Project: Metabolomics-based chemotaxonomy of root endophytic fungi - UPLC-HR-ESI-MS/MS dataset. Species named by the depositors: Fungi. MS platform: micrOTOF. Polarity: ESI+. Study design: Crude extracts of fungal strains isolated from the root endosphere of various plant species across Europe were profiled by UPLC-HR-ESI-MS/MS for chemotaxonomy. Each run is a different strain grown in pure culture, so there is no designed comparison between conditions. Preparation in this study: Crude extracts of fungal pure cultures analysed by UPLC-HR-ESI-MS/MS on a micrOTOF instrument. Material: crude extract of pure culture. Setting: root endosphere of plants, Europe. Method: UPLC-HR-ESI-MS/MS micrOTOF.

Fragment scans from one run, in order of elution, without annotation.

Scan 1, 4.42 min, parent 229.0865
100.0046=97
100.0109=85
111.0866=73
116.0065=66
119.0290=100
131.0855=77
163.9986=88
168.0576=70
169.0470=63
174.1302=69

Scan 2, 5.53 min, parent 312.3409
96.0744=38
96.0806=54
99.0162=48
99.0226=58
145.0974=91
161.0916=62
191.0935=62
212.1901=78
219.2138=100
255.0525=41

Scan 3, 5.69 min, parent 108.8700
102.5291=100

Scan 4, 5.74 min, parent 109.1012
107.4223=100

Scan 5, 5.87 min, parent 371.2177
147.1241=73
161.0916=75
163.0483=100
166.0873=83
167.0710=90
179.0675=83
189.1057=78
203.1027=75
272.9963=78
289.0720=66

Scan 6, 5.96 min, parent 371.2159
107.1065=59
109.1141=72
135.1154=68
137.0640=62
198.0030=63
202.0992=54
223.1621=94
261.0515=77
267.1099=68
280.0619=100

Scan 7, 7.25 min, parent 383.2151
119.0914=82
139.0341=71
161.1239=97
200.8551=82
211.1460=94
216.1123=86
228.1518=73
229.2083=100
231.1547=77
379.2121=88

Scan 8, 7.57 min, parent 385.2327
105.0851=84
121.0679=89
129.0934=63
157.9711=97
187.1370=48
213.1348=79
218.1150=59
221.1174=88
321.2468=100
339.2738=81

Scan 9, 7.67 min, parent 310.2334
186.9285=35
187.7804=24
190.9706=67
191.1549=51
202.0992=100
242.0567=86
284.0939=92

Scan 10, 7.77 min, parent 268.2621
110.9863=10
124.9917=10
175.0281=100

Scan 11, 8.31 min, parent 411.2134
105.0721=54
133.0635=82
146.9701=71
147.1010=80
147.1318=70
243.0854=51
271.1735=58
277.1148=66
351.1327=48
351.1803=100

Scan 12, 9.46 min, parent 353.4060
163.0240=100
163.0483=55
177.1519=74
196.9944=78
197.1281=73
200.2435=35
205.0261=45
222.0439=49
253.1997=49
255.0322=76

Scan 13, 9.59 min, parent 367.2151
95.0314=100
95.0376=75
157.0863=70
177.0590=93
195.0115=75
208.0381=96
277.1043=83
324.3163=93
325.2205=67
358.0333=99

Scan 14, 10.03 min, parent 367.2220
109.9449=19
116.0681=60
145.9939=62
162.0928=76
219.9761=72
269.1066=95
324.2934=100
324.3277=91
324.3506=92

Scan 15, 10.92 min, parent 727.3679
285.1547=96
290.7373=77
290.7590=100
290.8239=41
401.9921=23
447.1919=67
493.2181=22
632.6222=31
709.3550=82
710.3533=62

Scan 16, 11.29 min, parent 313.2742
172.0746=100
260.1902=62

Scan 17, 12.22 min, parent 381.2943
189.9276=18
194.0106=98
253.0784=59
321.0647=100
367.3953=27
369.7242=41

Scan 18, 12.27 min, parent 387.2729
123.1241=61
205.0261=44
248.1118=38
317.1957=47
341.1951=100
342.2048=64

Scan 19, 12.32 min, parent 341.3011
107.0802=100
123.1100=46
164.9760=75
167.0464=74
176.9744=70
189.9976=28

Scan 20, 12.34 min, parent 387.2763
102.1115=20
122.9691=67
159.0747=39
168.9810=42
180.8568=51
221.0135=75
259.0850=36
329.2070=100
342.2165=54
383.3170=43
